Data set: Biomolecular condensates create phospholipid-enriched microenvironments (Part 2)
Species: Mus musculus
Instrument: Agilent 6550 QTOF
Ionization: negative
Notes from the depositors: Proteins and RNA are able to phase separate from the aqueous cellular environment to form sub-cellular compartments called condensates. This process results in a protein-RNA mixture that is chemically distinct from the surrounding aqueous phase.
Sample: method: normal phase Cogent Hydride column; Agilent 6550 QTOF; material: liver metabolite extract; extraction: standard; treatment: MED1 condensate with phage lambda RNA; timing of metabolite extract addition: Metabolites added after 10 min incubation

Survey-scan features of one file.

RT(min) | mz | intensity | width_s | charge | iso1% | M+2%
2.48 | 344.998 | 1.8e5 | 197 | 1 | 23 | -
2.50 | 342.001 | 9.2e4 | 191 | - | - | -
2.53 | 343.996 | 1.3e6 | 188 | - | - | -
2.57 | 151.027 | 4.7e5 | 15 | 1 | 7 | -
2.57 | 155.002 | 8.9e4 | 35 | - | - | -
2.58 | 315.042 | 1.0e6 | 185 | 1 | 11 | 4
2.62 | 340.001 | 9.4e4 | 192 | - | - | -
2.62 | 293.176 | 6.9e4 | 131 | - | - | -
2.65 | 154.965 | 9.5e4 | 19 | - | - | -
2.67 | 232.926 | 2.4e6 | 15 | - | - | -
2.67 | 292.892 | 8.0e5 | 14 | - | - | -
2.67 | 59.013 | 5.6e5 | 37 | - | - | -
2.67 | 310.903 | 4.6e5 | 16 | - | - | -
2.67 | 292.946 | 3.6e5 | 16 | 1 | 17 | 13
2.67 | 233.925 | 3.5e5 | 15 | - | - | -
2.67 | 234.923 | 2.6e5 | 16 | - | - | -
2.67 | 293.892 | 1.5e5 | 15 | - | - | -
2.67 | 294.890 | 1.3e5 | 15 | 1 | 14 | -
2.67 | 311.902 | 1.0e5 | 15 | - | - | -
2.67 | 312.901 | 7.8e4 | 16 | - | - | -
2.67 | 370.869 | 7.0e4 | 11 | 1 | 27 | 24
2.67 | 246.941 | 6.7e4 | 14 | - | - | -
2.67 | 273.073 | 5.2e4 | 38 | - | - | -
2.68 | 145.039 | 9.8e5 | 16 | 1 | 2 | -
2.68 | 172.958 | 3.0e5 | 17 | 1 | 13 | 13
2.68 | 255.233 | 8.5e4 | 32 | 1 | 18 | -
2.68 | 283.264 | 8.0e4 | 20 | 1 | 20 | -
2.68 | 154.948 | 6.2e4 | 18 | - | - | -
2.70 | 123.044 | 1.6e5 | 19 | - | - | -
2.70 | 145.540 | 1.0e5 | 18 | - | - | -
2.70 | 210.975 | 5.0e4 | 10 | - | - | -
2.72 | 190.966 | 6.8e4 | 16 | - | - | -
2.81 | 175.026 | 1.3e7 | 17 | 1 | 6 | 1
2.81 | 139.985 | 2.1e5 | 17 | - | - | -
2.81 | 115.004 | 1.8e5 | 17 | - | - | -
2.83 | 351.052 | 1.8e5 | 57 | - | - | -
2.83 | 87.009 | 1.5e5 | 20 | - | - | -
2.87 | 274.951 | 2.8e5 | 18 | 1 | 18 | 6
2.88 | 256.940 | 8.3e4 | 18 | 1 | 22 | -
2.90 | 359.043 | 7.1e4 | 16 | - | - | -
2.95 | 272.046 | 7.7e4 | 18 | - | - | -
2.95 | 168.990 | 5.0e4 | 136 | - | - | -
2.98 | 273.043 | 2.1e5 | 14 | 1 | 12 | -
2.98 | 279.001 | 5.0e4 | 19 | 1 | 27 | -
3.01 | 89.025 | 9.9e6 | 27 | 1 | 3 | 1
3.05 | 43.018 | 2.2e5 | 28 | - | - | -
3.05 | 187.042 | 1.2e5 | 16 | - | - | -
3.06 | 288.987 | 1.2e5 | 18 | 1 | 24 | -
3.06 | 270.978 | 1.2e5 | 18 | - | - | -
3.10 | 195.906 | 5.3e4 | 58 | - | - | -
3.11 | 194.906 | 3.0e5 | 58 | - | - | -
3.13 | 621.130 | 8.9e4 | 114 | - | - | -
3.13 | 211.002 | 7.6e4 | 18 | - | - | -
3.15 | 192.052 | 8.7e4 | 16 | - | - | -
3.28 | 264.041 | 2.4e5 | 15 | 1 | 10 | -
3.28 | 317.052 | 7.2e4 | 17 | - | - | -
3.31 | 369.061 | 7.7e4 | 55 | - | - | -
3.33 | 135.031 | 1.2e5 | 42 | - | - | -
3.44 | 165.040 | 1.5e5 | 15 | - | - | -
3.46 | 109.992 | 1.8e5 | 15 | - | - | -
3.46 | 402.082 | 1.6e5 | 14 | 1 | 17 | -
3.46 | 310.902 | 1.4e5 | 35 | 1 | 21 | 16
3.48 | 232.925 | 6.5e5 | 37 | - | - | -
3.49 | 292.946 | 9.4e4 | 37 | - | - | -
3.49 | 234.923 | 8.9e4 | 34 | - | - | -
3.49 | 293.892 | 4.9e4 | 36 | - | - | -
3.51 | 292.892 | 2.3e5 | 36 | - | - | -
3.51 | 233.925 | 1.1e5 | 35 | - | - | -
3.54 | 283.069 | 1.5e5 | 21 | 1 | 14 | -
3.63 | 167.022 | 5.7e5 | 36 | - | - | -
3.63 | 459.112 | 1.3e5 | 26 | - | - | -
3.63 | 335.049 | 8.0e4 | 22 | - | - | -
3.68 | 303.033 | 6.5e4 | 4 | - | - | -
3.68 | 168.024 | 4.7e4 | 35 | - | - | -
3.74 | 535.154 | 1.3e5 | 16 | 1 | 25 | -
3.81 | 241.012 | 2.0e5 | 21 | - | - | -
3.81 | 533.102 | 7.9e4 | 15 | - | - | -
3.84 | 405.021 | 5.1e4 | 122 | - | - | -
3.86 | 267.074 | 1.2e6 | 25 | 1 | 12 | -
3.86 | 144.067 | 8.8e4 | 20 | - | - | -
3.89 | 447.137 | 4.9e4 | 19 | - | - | -
3.97 | 103.040 | 8.6e4 | 24 | - | - | -
3.99 | 283.103 | 6.5e4 | 19 | - | - | -
3.99 | 221.012 | 5.8e4 | 68 | - | - | -
4.02 | 278.982 | 4.1e5 | 38 | - | - | -
4.02 | 269.088 | 1.4e5 | 23 | - | - | -
4.04 | 215.034 | 2.0e6 | 32 | 1 | 7 | 29
4.04 | 313.065 | 1.2e5 | 68 | - | - | -
4.06 | 61.988 | 2.0e5 | 34 | - | - | -
4.06 | 113.025 | 1.7e5 | 43 | - | - | -
4.06 | 242.052 | 8.3e4 | 27 | - | - | -
4.06 | 358.957 | 7.9e4 | 31 | - | - | -
4.06 | 71.014 | 5.5e4 | 36 | - | - | -
4.06 | 401.075 | 5.3e4 | 22 | - | - | -
4.07 | 179.057 | 6.5e5 | 44 | 1 | 9 | -
4.07 | 161.046 | 1.0e5 | 42 | - | - | -
4.07 | 152.996 | 6.7e4 | 22 | - | - | -
4.09 | 235.070 | 1.5e5 | 46 | - | - | -
4.11 | 118.981 | 5.1e4 | 30 | - | - | -
4.12 | 359.120 | 1.6e5 | 40 | 1 | 15 | -
4.12 | 119.035 | 9.4e4 | 48 | - | - | -
4.14 | 329.040 | 3.1e5 | 61 | - | - | -
4.14 | 367.106 | 8.8e4 | 26 | - | - | -
4.14 | 279.984 | 7.5e4 | 37 | - | - | -
4.14 | 101.024 | 6.0e4 | 42 | - | - | -
4.16 | 298.990 | 2.2e5 | 59 | 1 | 18 | 12
4.16 | 280.981 | 1.6e5 | 57 | 1 | 17 | -
4.16 | 143.035 | 6.8e4 | 49 | - | - | -
4.16 | 148.992 | 6.0e4 | 66 | - | - | -
4.16 | 317.002 | 6.0e4 | 68 | - | - | -
4.16 | 289.286 | 5.0e4 | 9 | - | - | -
4.29 | 289.280 | 4.7e4 | 8 | - | - | -
4.42 | 196.055 | 1.1e5 | 33 | - | - | -
4.47 | 195.052 | 1.7e6 | 30 | - | - | -
4.54 | 282.085 | 4.7e4 | 26 | - | - | -
4.60 | 211.022 | 6.5e4 | 15 | - | - | -
4.60 | 389.014 | 4.8e4 | 198 | - | - | -
4.72 | 135.030 | 1.3e5 | 30 | - | - | -
4.72 | 393.011 | 6.0e4 | 192 | - | - | -
4.80 | 116.929 | 6.0e5 | 190 | - | - | -
4.80 | 117.929 | 7.6e4 | 190 | - | - | -
4.90 | 310.902 | 9.0e4 | 43 | - | - | -
4.92 | 391.009 | 8.5e5 | 186 | 1 | 22 | -
4.92 | 194.906 | 2.0e5 | 68 | - | - | -
4.92 | 292.892 | 1.8e5 | 38 | - | - | -
4.92 | 94.994 | 1.0e5 | 75 | - | - | -
4.92 | 292.946 | 1.0e5 | 53 | - | - | -
4.92 | 234.923 | 8.1e4 | 56 | - | - | -
4.95 | 232.925 | 5.9e5 | 55 | - | - | -
4.97 | 233.925 | 9.9e4 | 56 | - | - | -
5.20 | 125.001 | 1.9e5 | 16 | - | - | -
5.25 | 286.061 | 7.1e6 | 15 | 1 | 8 | 5
5.25 | 166.019 | 6.6e5 | 17 | - | - | -
5.25 | 573.128 | 1.9e5 | 13 | 1 | 21 | 13
5.26 | 578.152 | 1.1e6 | 16 | 1 | 21 | 8
5.36 | 130.945 | 1.1e5 | 137 | - | - | -
5.40 | 145.039 | 1.7e6 | 61 | 1 | 2 | -
5.40 | 123.044 | 2.7e5 | 72 | - | - | -
5.40 | 145.540 | 1.9e5 | 68 | - | - | -
5.40 | 124.008 | 1.1e5 | 61 | - | - | -
5.41 | 115.921 | 1.8e5 | 143 | - | - | -
5.54 | 100.934 | 7.5e4 | 133 | - | - | -
5.64 | 132.924 | 5.3e4 | 140 | - | - | -
5.68 | 289.279 | 5.5e4 | 25 | - | - | -
5.73 | 621.130 | 1.1e5 | 74 | - | - | -
5.73 | 605.156 | 4.9e4 | 73 | - | - | -
5.96 | 289.284 | 5.8e4 | 8 | - | - | -
6.12 | 170.991 | 5.8e4 | 73 | - | - | -
6.21 | 289.288 | 6.3e4 | 11 | - | - | -
6.49 | 138.985 | 9.7e4 | 38 | - | - | -
6.54 | 152.987 | 3.0e5 | 9 | - | - | -
6.65 | 124.008 | 1.2e6 | 11 | 1 | 3 | 4
6.65 | 249.022 | 1.0e5 | 8 | - | - | -
6.65 | 666.127 | 6.3e4 | 15 | - | - | -
6.67 | 416.099 | 7.4e5 | 17 | 1 | 16 | 7
6.67 | 791.142 | 1.1e5 | 14 | 1 | 27 | -
6.67 | 916.156 | 9.4e4 | 13 | - | - | -
6.67 | 1041.171 | 5.4e4 | 10 | - | - | -
6.87 | 152.987 | 1.6e5 | 16 | - | - | -
7.08 | 537.134 | 3.1e5 | 20 | 1 | 20 | -
7.08 | 245.044 | 1.5e5 | 20 | - | - | -
7.08 | 305.045 | 8.4e4 | 30 | - | - | -
7.13 | 135.030 | 9.7e4 | 19 | - | - | -
7.26 | 405.028 | 9.0e4 | 37 | - | - | -
7.30 | 112.938 | 1.6e5 | 40 | - | - | -
7.45 | 286.061 | 9.4e4 | 27 | - | - | -
7.45 | 289.284 | 6.9e4 | 18 | - | - | -
7.46 | 578.151 | 8.3e4 | 26 | - | - | -
7.48 | 291.152 | 1.8e6 | 19 | - | - | -
7.55 | 335.049 | 8.1e5 | 9 | 1 | 11 | -
7.55 | 315.042 | 3.1e5 | 13 | 1 | 12 | -
7.56 | 161.021 | 5.6e5 | 10 | 1 | 6 | -
7.56 | 117.031 | 8.3e4 | 10 | - | - | -
7.56 | 73.040 | 5.7e4 | 10 | - | - | -
7.79 | 273.073 | 1.3e5 | 313 | - | - | -
7.79 | 289.286 | 8.2e4 | 12 | - | - | -
7.81 | 291.086 | 2.4e7 | 359 | 1 | 21 | 4
7.81 | 247.094 | 1.7e5 | 290 | - | - | -
7.94 | 621.130 | 1.2e5 | 117 | - | - | -
8.06 | 606.075 | 4.5e5 | 22 | 1 | 20 | -
8.19 | 289.281 | 5.3e4 | 9 | - | - | -
8.21 | 164.072 | 1.3e5 | 7 | - | - | -
8.22 | 302.534 | 5.8e4 | 23 | - | - | -
8.24 | 565.048 | 3.5e5 | 28 | 1 | 20 | -
8.26 | 333.057 | 1.9e5 | 5 | - | - | -
8.26 | 625.149 | 5.7e4 | 6 | - | - | -
8.29 | 605.156 | 6.1e4 | 117 | - | - | -
8.32 | 180.067 | 1.2e5 | 9 | - | - | -
8.37 | 351.051 | 2.2e5 | 40 | 1 | 18 | -
8.39 | 123.044 | 4.8e4 | 64 | - | - | -
8.41 | 572.080 | 4.0e5 | 15 | 1 | 18 | -
8.41 | 560.140 | 6.2e4 | 6 | - | - | -
8.46 | 160.026 | 1.3e6 | 8 | 1 | 8 | -
8.46 | 145.039 | 2.4e5 | 66 | - | - | -
8.46 | 116.035 | 8.3e4 | 8 | - | - | -
8.49 | 174.041 | 4.0e5 | 10 | 1 | 8 | -
8.52 | 348.088 | 5.9e5 | 7 | 1 | 16 | 6
8.52 | 369.061 | 1.6e5 | 39 | 1 | 19 | -
8.54 | 331.556 | 5.0e4 | 17 | - | - | -
8.55 | 171.067 | 1.7e5 | 18 | - | - | -
8.57 | 664.117 | 2.2e5 | 19 | 1 | 27 | -
8.61 | 133.015 | 4.2e6 | 7 | 1 | 4 | 1
8.61 | 130.088 | 4.1e5 | 7 | 1 | 7 | -
8.61 | 115.004 | 1.8e5 | 8 | - | - | -
8.62 | 236.989 | 1.1e5 | 9 | - | - | -
8.65 | 225.008 | 5.4e4 | 6 | - | - | -
8.69 | 147.030 | 6.0e5 | 7 | 1 | 7 | -
8.69 | 88.988 | 1.7e5 | 15 | - | - | -
8.69 | 129.019 | 7.2e4 | 7 | - | - | -
8.70 | 288.951 | 4.8e4 | 13 | - | - | -
8.79 | 272.089 | 4.4e5 | 12 | - | - | -
8.79 | 194.906 | 1.7e5 | 87 | - | - | -
8.80 | 117.020 | 1.8e6 | 10 | 1 | 5 | -
8.80 | 73.029 | 9.3e4 | 10 | - | - | -
8.80 | 273.084 | 7.2e4 | 6 | - | - | -
8.82 | 130.088 | 2.1e5 | 8 | - | - | -
8.84 | 190.037 | 1.6e6 | 10 | 1 | 7 | 2
8.84 | 172.025 | 6.4e4 | 12 | - | - | -
8.85 | 176.057 | 3.1e5 | 10 | - | - | -
8.90 | 231.063 | 9.2e4 | 7 | - | - | -
8.92 | 329.039 | 1.1e5 | 45 | - | - | -
8.94 | 343.995 | 1.8e5 | 23 | - | - | -
8.94 | 313.065 | 5.0e4 | 48 | - | - | -
8.95 | 468.130 | 2.1e5 | 6 | 1 | 19 | -
8.99 | 307.115 | 9.6e4 | 7 | - | - | -
9.02 | 354.058 | 6.0e4 | 5 | - | - | -
9.09 | 558.065 | 3.2e5 | 26 | 1 | 19 | 5
9.09 | 340.046 | 1.3e5 | 16 | 1 | 16 | -
9.09 | 187.073 | 1.0e5 | 15 | - | - | -
9.10 | 262.069 | 1.1e7 | 14 | 1 | 9 | 2
9.10 | 218.079 | 5.1e5 | 14 | 1 | 9 | -
9.10 | 361.995 | 2.4e5 | 12 | 1 | 23 | 7
9.10 | 322.035 | 1.4e5 | 16 | - | - | -
9.10 | 420.003 | 7.3e4 | 14 | - | - | -
9.10 | 525.143 | 5.8e4 | 10 | - | - | -
9.12 | 360.036 | 2.8e6 | 13 | 1 | 10 | 6
9.12 | 438.013 | 8.5e4 | 13 | 1 | 20 | -
9.15 | 188.057 | 1.6e6 | 7 | 1 | 7 | 2
9.15 | 286.024 | 6.8e4 | 7 | - | - | -
9.17 | 629.134 | 1.0e5 | 12 | 1 | 28 | -
9.25 | 389.052 | 1.3e6 | 32 | 1 | 12 | 7
9.25 | 132.031 | 3.7e5 | 11 | 1 | 6 | -
9.25 | 203.068 | 5.1e4 | 10 | - | - | -
9.25 | 330.076 | 4.8e4 | 7 | - | - | -
9.27 | 115.921 | 1.9e5 | 132 | - | - | -
9.30 | 116.072 | 2.7e5 | 8 | 1 | 7 | -
9.30 | 376.103 | 1.1e5 | 6 | 1 | 13 | -
9.30 | 258.039 | 5.5e4 | 7 | - | - | -
9.30 | 132.924 | 5.5e4 | 131 | - | - | -
9.32 | 59.014 | 1.8e6 | 149 | - | - | -
9.32 | 130.945 | 1.1e5 | 133 | - | - | -
9.32 | 131.035 | 6.5e4 | 7 | - | - | -
9.33 | 96.960 | 2.7e6 | 38 | - | - | -
9.33 | 100.934 | 7.6e4 | 131 | - | - | -
9.35 | 352.997 | 4.3e5 | 10 | 1 | 14 | 60
9.35 | 356.994 | 1.8e5 | 9 | 1 | 14 | 11
9.35 | 98.957 | 1.1e5 | 39 | - | - | -
9.35 | 270.926 | 6.3e4 | 31 | - | - | -
9.40 | 468.130 | 4.0e5 | 11 | 1 | 20 | 8
9.42 | 174.938 | 2.2e6 | 35 | - | - | -
9.42 | 252.915 | 2.4e5 | 31 | - | - | -
9.42 | 176.935 | 1.8e5 | 35 | - | - | -
9.43 | 175.938 | 1.3e5 | 34 | - | - | -
9.43 | 816.139 | 9.2e4 | 7 | 1 | 34 | 46
9.46 | 639.093 | 1.2e5 | 13 | 1 | 28 | 45
9.46 | 173.997 | 1.0e5 | 16 | 2 | 18 | -
9.46 | 695.013 | 8.4e4 | 11 | 1 | 35 | 78
9.48 | 347.004 | 1.6e6 | 16 | 1 | 14 | 37
9.48 | 172.999 | 2.4e5 | 16 | 2 | 14 | -
9.50 | 350.999 | 9.8e4 | 16 | - | - | -
9.50 | 384.960 | 6.4e4 | 17 | - | - | -
9.56 | 172.958 | 2.4e5 | 55 | - | - | -
9.58 | 343.996 | 2.5e5 | 23 | 1 | 16 | 5
9.58 | 293.892 | 8.3e4 | 16 | - | - | -
9.58 | 558.924 | 6.9e4 | 12 | 1 | 25 | 55
9.60 | 315.042 | 8.1e5 | 26 | 1 | 12 | 3
9.60 | 232.925 | 7.5e5 | 52 | - | - | -
9.60 | 335.048 | 5.4e5 | 27 | 1 | 12 | 3
9.60 | 340.001 | 3.0e5 | 20 | 1 | 25 | 11
9.60 | 310.903 | 2.6e5 | 16 | - | - | -
9.60 | 234.923 | 1.0e5 | 54 | - | - | -
9.60 | 369.061 | 7.3e4 | 31 | 1 | 22 | -
9.60 | 294.890 | 6.5e4 | 16 | - | - | -
9.60 | 312.900 | 4.8e4 | 16 | - | - | -
9.61 | 292.892 | 3.7e5 | 34 | - | - | -
9.61 | 246.941 | 1.5e5 | 53 | - | - | -
9.61 | 292.946 | 1.5e5 | 52 | 1 | 17 | 14
9.61 | 233.925 | 1.1e5 | 55 | - | - | -
9.61 | 351.050 | 1.1e5 | 30 | 1 | 19 | -
9.61 | 370.869 | 8.5e4 | 10 | 1 | 25 | 21
9.61 | 336.899 | 7.0e4 | 11 | 1 | 25 | -
9.61 | 311.902 | 5.3e4 | 16 | - | - | -
9.63 | 118.051 | 2.2e5 | 7 | - | - | -
9.63 | 116.928 | 1.6e5 | 64 | - | - | -
9.63 | 292.022 | 1.2e5 | 4 | - | - | -
9.65 | 155.002 | 2.5e5 | 133 | - | - | -
9.65 | 175.025 | 1.1e5 | 5 | - | - | -
9.68 | 351.999 | 5.7e4 | 12 | - | - | -
9.70 | 403.067 | 3.9e5 | 6 | - | - | -
9.71 | 405.025 | 2.3e5 | 14 | - | - | -
9.71 | 289.116 | 2.3e5 | 10 | - | - | -
9.71 | 654.087 | 7.5e4 | 16 | 1 | 31 | 52
9.73 | 305.101 | 1.7e7 | 13 | - | - | -
9.73 | 383.077 | 1.5e5 | 13 | 1 | 17 | -
9.73 | 611.205 | 7.0e4 | 8 | - | - | -
9.78 | 613.161 | 2.0e5 | 8 | 1 | 27 | 14
9.80 | 306.079 | 1.0e7 | 8 | 1 | 12 | 5
9.80 | 272.089 | 1.1e5 | 10 | - | - | -
9.80 | 404.045 | 9.1e4 | 12 | - | - | -
9.80 | 320.107 | 8.2e4 | 9 | - | - | -
9.80 | 406.007 | 8.2e4 | 5 | 1 | 29 | -
9.80 | 152.535 | 5.0e4 | 10 | - | - | -
9.86 | 191.020 | 2.4e6 | 7 | 1 | 6 | 1
9.86 | 261.074 | 1.9e6 | 11 | - | - | -
9.86 | 111.009 | 1.0e5 | 8 | - | - | -
9.88 | 96.960 | 3.9e5 | 14 | - | - | -
9.89 | 174.938 | 3.2e5 | 15 | - | - | -
9.89 | 203.067 | 4.7e4 | 10 | - | - | -
9.93 | 146.046 | 1.0e6 | 7 | 1 | 6 | -
9.93 | 128.035 | 5.2e4 | 8 | - | - | -
9.95 | 389.052 | 3.9e5 | 9 | - | - | -
9.95 | 294.092 | 4.7e4 | 10 | - | - | -
9.96 | 351.050 | 2.2e5 | 10 | 1 | 19 | -
9.96 | 289.068 | 5.8e4 | 7 | - | - | -
9.98 | 391.010 | 2.3e5 | 9 | 1 | 22 | -
9.98 | 145.039 | 1.6e5 | 10 | - | - | -
9.98 | 369.061 | 1.5e5 | 10 | 1 | 18 | -
9.98 | 333.040 | 7.1e4 | 10 | - | - | -
9.98 | 357.089 | 4.9e4 | 8 | - | - | -
10.04 | 388.067 | 2.9e5 | 12 | - | - | -
10.06 | 619.162 | 5.2e4 | 8 | - | - | -
10.08 | 581.206 | 3.3e5 | 7 | 1 | 23 | -
10.08 | 390.026 | 3.0e5 | 11 | - | - | -
10.09 | 290.102 | 2.1e7 | 12 | - | - | -
10.09 | 246.110 | 1.2e5 | 10 | - | - | -
10.09 | 350.066 | 6.1e4 | 11 | - | - | -
10.11 | 368.077 | 1.3e5 | 12 | - | - | -
10.13 | 338.066 | 7.2e4 | 8 | - | - | -
10.13 | 288.122 | 5.1e4 | 6 | - | - | -
10.16 | 215.068 | 5.2e5 | 7 | 1 | 9 | -
10.16 | 88.040 | 4.9e5 | 8 | - | - | -
10.18 | 343.021 | 1.2e5 | 7 | - | - | -
10.18 | 635.113 | 1.1e5 | 8 | - | - | -
10.19 | 344.006 | 3.9e5 | 7 | 1 | 13 | -
10.23 | 307.079 | 2.6e5 | 6 | - | - | -
10.23 | 351.050 | 2.3e5 | 12 | 1 | 17 | -
10.23 | 369.061 | 1.6e5 | 12 | 1 | 17 | -
10.23 | 176.942 | 4.7e4 | 5 | - | - | -
10.24 | 389.051 | 2.9e5 | 10 | - | - | -
10.24 | 636.098 | 1.4e5 | 8 | - | - | -
10.24 | 391.052 | 9.1e4 | 6 | - | - | -
10.24 | 333.040 | 8.0e4 | 13 | - | - | -
10.24 | 433.012 | 4.8e4 | 5 | - | - | -
10.26 | 391.010 | 3.2e5 | 11 | 1 | 22 | 9
10.29 | 621.130 | 5.6e4 | 9 | - | - | -
10.41 | 605.145 | 7.7e5 | 7 | 1 | 35 | 21
10.41 | 313.054 | 5.0e5 | 5 | 1 | 26 | 20
10.44 | 145.061 | 9.3e4 | 11 | - | - | -
10.54 | 954.193 | 2.3e5 | 9 | 1 | 37 | -
10.56 | 615.119 | 2.4e5 | 10 | 1 | 23 | -
10.56 | 662.102 | 1.2e5 | 8 | - | - | -
10.56 | 540.054 | 7.6e4 | 8 | - | - | -
10.57 | 323.029 | 1.3e5 | 10 | - | - | -
10.57 | 191.020 | 5.5e4 | 15 | - | - | -
10.59 | 130.944 | 4.8e4 | 11 | - | - | -
10.61 | 123.044 | 5.4e4 | 35 | - | - | -
10.62 | 391.009 | 2.8e5 | 14 | 1 | 22 | -
10.62 | 369.061 | 1.3e5 | 14 | - | - | -
10.62 | 115.921 | 8.4e4 | 14 | - | - | -
10.62 | 262.069 | 6.5e4 | 11 | - | - | -
10.62 | 172.958 | 6.0e4 | 13 | - | - | -
10.62 | 232.925 | 4.9e4 | 6 | - | - | -
10.66 | 238.094 | 5.1e4 | 5 | - | - | -
10.84 | 291.087 | 2.5e7 | 103 | - | - | -
10.90 | 164.012 | 5.1e4 | 12 | - | - | -
11.04 | 145.039 | 2.9e5 | 15 | - | - | -
11.04 | 247.094 | 2.8e5 | 74 | 1 | 11 | -
11.04 | 273.074 | 2.1e5 | 69 | - | - | -
11.05 | 292.088 | 8.2e6 | 71 | 1 | 17 | 2
11.05 | 123.044 | 6.6e4 | 16 | - | - | -
11.09 | 913.212 | 3.3e5 | 5 | 1 | 34 | -
11.10 | 621.122 | 2.3e5 | 8 | 1 | 23 | -
11.10 | 329.031 | 1.5e5 | 14 | - | - | -
11.10 | 164.012 | 7.4e4 | 7 | - | - | -
11.12 | 855.206 | 6.9e4 | 6 | - | - | -
11.15 | 215.068 | 4.0e5 | 8 | 1 | 10 | -
11.15 | 233.079 | 3.8e5 | 8 | - | - | -
11.15 | 445.033 | 4.7e4 | 9 | - | - | -
11.17 | 333.040 | 9.7e4 | 19 | - | - | -
11.19 | 463.098 | 6.5e5 | 9 | 1 | 16 | -
11.19 | 171.007 | 1.8e5 | 9 | - | - | -
11.20 | 487.043 | 1.6e5 | 9 | 1 | 23 | -
11.20 | 581.124 | 5.8e4 | 11 | - | - | -
11.22 | 459.066 | 8.2e4 | 9 | - | - | -
11.27 | 638.147 | 4.7e5 | 9 | 1 | 24 | -
11.27 | 346.056 | 3.1e5 | 9 | 1 | 14 | -
11.33 | 369.061 | 9.5e4 | 15 | - | - | -
11.35 | 391.009 | 1.7e5 | 17 | 1 | 23 | -
11.35 | 351.050 | 1.4e5 | 15 | - | - | -
11.38 | 551.113 | 1.1e5 | 11 | - | - | -
